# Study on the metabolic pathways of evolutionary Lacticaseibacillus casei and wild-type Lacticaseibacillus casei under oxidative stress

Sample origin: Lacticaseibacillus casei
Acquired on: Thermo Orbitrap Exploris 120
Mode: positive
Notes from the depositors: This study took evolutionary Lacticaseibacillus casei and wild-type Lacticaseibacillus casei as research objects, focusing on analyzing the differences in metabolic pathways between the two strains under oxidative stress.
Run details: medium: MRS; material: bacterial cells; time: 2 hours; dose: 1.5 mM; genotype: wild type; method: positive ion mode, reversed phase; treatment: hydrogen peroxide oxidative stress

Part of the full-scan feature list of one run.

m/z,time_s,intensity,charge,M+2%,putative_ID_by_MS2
89.5067,1,6.3e8,-,-,
110.0200,1,1.3e8,-,-,
88.5091,1,3.9e7,1,76,
77.9988,1,2.9e7,-,-,
182.9851,1,1.8e8,1,10,
141.9586,1,1.7e8,1,2,
98.5120,1,1.7e8,-,-,
113.9637,1,5.6e7,1,2,
287.8888,1,4.2e7,1,4,
90.0084,1,3.5e7,-,-,
111.0202,1,2.9e7,-,-,
154.9902,1,2.5e7,1,3,
99.5122,1,2.4e7,-,-,
159.9691,1,1.7e7,1,4,
90.5069,2,3.5e7,-,-,
100.0757,4,1.8e7,-,-,
89.5067,6,8.5e7,-,-,
98.5120,7,2.8e7,-,-,
89.5067,10,7.9e7,-,-,
89.5067,16,6.7e7,-,-,
100.0757,16,1.9e7,-,-,
89.5067,20,6.2e7,-,-,
89.5068,28,6.1e7,-,-,
98.5120,28,2.2e7,-,-,
81.5206,29,8.5e7,-,-,
82.5371,29,7.6e7,-,-,
74.5306,29,2.1e7,-,-,
123.0403,29,2.2e7,-,-,
90.5258,30,9.3e7,-,-,
125.9862,30,7.4e7,-,-,
74.0322,30,5.2e7,-,-,
95.0438,30,2.4e7,-,-,
82.0139,30,3.0e7,1,14,
82.5371,31,3.6e8,-,-,
151.0353,31,2.2e8,1,15,
94.0451,31,2.0e8,1,-,
74.5306,31,9.7e7,-,-,
102.0338,31,5.2e7,-,-,
83.5359,31,5.1e7,-,-,
123.0404,31,3.4e7,1,14,
128.0193,31,3.3e7,1,15,
82.0223,31,2.5e7,-,-,
152.0359,31,2.4e7,-,-,
94.5455,31,2.3e7,-,-,
223.9890,31,1.8e7,-,-,
81.5207,31,2.9e8,1,3,
82.0138,31,3.8e7,1,11,
265.0156,31,2.6e7,1,33,
241.9996,31,2.5e7,1,28,
83.0375,31,4.1e7,-,-,
73.5318,31,6.1e8,1,-,
81.5206,31,4.0e8,1,3,
90.5259,31,1.4e8,-,-,
125.9863,31,1.1e8,-,-,
110.0087,31,8.2e7,-,-,
74.0323,31,7.8e7,-,-,
70.0126,31,6.3e7,-,-,
89.0083,31,5.6e7,-,-,
167.0128,31,5.0e7,1,-,
74.0335,31,3.7e7,-,-,
239.9666,31,3.3e7,1,15,
140.9617,31,2.4e7,1,-,
181.9883,31,2.1e7,1,-,
98.0136,31,1.9e7,-,-,
83.0388,31,1.7e7,-,-,
84.9597,31,1.6e7,-,-,
204.1343,32,1.8e7,1,-,
83.5359,32,3.6e7,-,-,
147.1129,32,3.9e8,1,-,
309.1657,32,6.1e7,1,2,fructosyl-lysine; C12H24N2O7 [M+H]+
130.0863,32,5.8e7,1,-,C6H12NO2+
133.0972,32,3.7e7,1,-,
84.0808,32,2.8e7,1,-,
163.1078,32,1.7e7,1,-,5-hydroxylysine; C6H14N2O3 [M+H]+
232.1404,32,1.7e7,1,-,
156.0768,33,3.3e7,1,-,C6H10N3O2+
84.0808,33,2.0e7,1,-,
169.0948,34,1.5e7,1,-,
191.0767,34,3.4e7,1,-,
207.0506,34,2.2e7,1,7,
226.9515,35,3.9e7,1,1,
90.9767,35,3.7e7,-,-,
378.9005,35,1.6e7,1,7,
242.9255,35,6.2e7,1,7,
197.1009,35,4.4e7,1,1,
258.8994,35,3.4e7,1,14,
219.0829,35,3.1e7,1,-,
235.0568,35,2.9e7,1,8,C6H13KN4NaO2+
122.9246,35,2.8e7,-,-,
394.8744,35,1.6e7,1,14,
213.0749,35,2.9e7,1,7,
296.0662,36,4.6e7,1,8,C8H20NO6P [M+K]+
280.0922,36,3.2e7,1,-,C8H20NO6P [M+Na]+
76.0394,36,2.3e7,-,-,
175.1190,36,4.2e8,1,-,
104.1070,36,3.0e8,1,-,
337.1720,36,4.0e7,1,-,C12H25N4O7+
106.0499,37,5.6e7,1,-,C3H7NO3 [M+H]+
203.0526,37,3.9e7,1,-,
195.0876,37,2.9e7,1,-,
90.0550,37,5.1e8,1,-,C3H8NO2+
258.1101,37,2.6e8,1,1,C8H21NO6P+
134.0448,37,5.0e7,1,-,Aspartic acid; C4H7NO4 [M+H]+
133.0608,37,4.1e7,1,-,
102.0549,37,3.1e7,1,-,
364.1216,37,1.7e7,1,-,
220.0815,37,1.7e7,1,-,
104.0706,37,4.2e8,1,-,
266.1234,37,1.6e8,1,1,C10H20NO7+
120.0655,37,1.3e8,1,-,C4H10NO3+
87.0441,37,9.2e7,1,-,C4H7O2+
86.0601,37,6.7e7,1,-,C4H8NO+
252.1078,37,5.5e7,1,-,C9H18NO7+
234.0972,37,5.3e7,1,1,C9H16NO6+
176.1030,37,2.0e7,1,-,Citrulline; C6H13N3O3 [M+H]+
74.0601,37,1.8e7,1,-,
148.0604,38,5.6e8,1,1,
166.0532,38,1.5e8,1,5,
130.0499,38,5.9e7,1,-,
102.0550,38,3.5e7,1,-,
84.0444,38,2.5e7,1,-,C4H6NO+
162.1125,38,1.6e7,1,-,C7H16NO3+
118.0863,38,3.7e8,1,-,
342.1395,38,8.3e7,1,3,
114.0662,38,3.8e7,1,-,
328.1061,38,2.8e7,1,5,C11H22NO8S+
282.1184,38,2.8e7,1,3,C10H20NO8+
115.0866,38,1.6e7,1,-,
235.1652,38,1.5e7,1,-,C10H23N2O4+
310.1134,38,6.5e7,1,3,
205.0819,39,5.2e7,1,-,
129.0659,39,1.8e7,1,-,C5H9N2O2+
98.9842,39,1.7e8,-,-,
147.0765,39,5.5e7,1,-,C5H11N2O3+
132.0768,39,2.4e7,1,14,C4H10N3O2+
70.0652,39,2.3e7,1,-,
119.0897,39,1.8e7,1,-,
209.1033,39,1.8e7,1,-,C9H13N4O2+
182.0482,39,1.1e8,1,5,
261.0370,39,4.2e7,1,2,
244.1291,39,3.5e7,1,3,
116.0706,39,5.8e8,1,-,
214.1299,39,6.1e7,1,-,C8H16N5O2+
365.1055,39,3.3e7,1,4,
381.0795,39,1.5e7,1,7,
145.1084,40,1.9e7,-,-,
200.1394,41,2.3e7,1,-,C9H18N3O2+
176.0918,41,5.4e7,1,-,C7H13NO4 [M+H]+
258.1448,41,4.8e7,1,-,C11H20N3O4+
217.1183,41,3.6e7,-,-,C9H17N2O4+
317.1457,41,2.8e7,1,7,C12H21N4O6+
267.1088,41,2.1e7,1,-,C11H15N4O4+
276.1190,41,5.6e7,1,15,
246.1812,41,3.3e7,1,-,C11H24N3O3+
203.1139,41,3.3e7,1,16,C7H15N4O3+
200.6188,41,2.5e7,2,-,
244.0928,41,2.0e7,-,-,
324.0592,41,1.7e7,1,-,
72.0808,42,1.6e8,-,-,
104.0706,42,1.1e8,1,-,
348.0705,42,2.7e7,1,-,
218.1136,42,2.7e7,1,-,
187.1077,42,4.0e7,1,-,
136.0618,42,3.0e7,1,-,
228.1455,42,2.6e7,1,-,C9H18N5O2+
245.1132,42,2.0e7,1,-,
321.1722,42,1.9e7,2,-,
384.2063,42,1.7e7,2,-,
277.6560,42,1.6e7,2,-,
285.6535,42,1.5e7,-,-,
173.0921,42,1.0e8,1,-,C7H13N2O3+
280.1391,42,1.0e8,1,3,C11H22NO7+
270.1561,42,4.2e7,1,-,C11H20N5O3+
286.1509,42,3.4e7,1,-,
262.1285,42,3.3e7,1,-,
130.0975,42,1.9e7,1,-,
343.1612,42,1.9e7,1,-,C14H23N4O6+
219.0976,42,1.8e7,1,-,
146.0924,42,1.5e7,-,-,
118.0862,43,1.1e9,1,-,
72.0808,43,3.3e8,1,-,
202.1802,43,1.1e8,1,-,C11H24NO2+
235.1190,43,1.0e8,1,-,Cyclo(his-pro); C11H14N4O2 [M+H]+
119.0896,43,6.6e7,1,-,
130.0863,43,2.5e7,1,-,
175.1079,43,1.5e7,-,-,C7H15N2O3+
90.0550,45,4.2e7,1,-,
258.1101,45,1.7e7,1,-,C8H21NO6P+
72.0809,45,6.5e7,-,-,
116.0707,46,3.4e7,-,-,C5H10NO2+
98.9842,47,2.5e7,-,-,
215.0163,47,3.1e7,1,2,
72.0809,50,3.9e7,-,-,
89.5068,53,1.7e7,-,-,
72.0809,55,5.6e7,-,-,
118.0862,56,5.3e8,1,-,
119.0896,56,2.9e7,1,-,
224.1281,56,2.2e7,1,-,C12H18NO3+
219.0976,56,1.7e7,1,-,
130.0863,56,1.6e7,-,-,C6H12NO2+
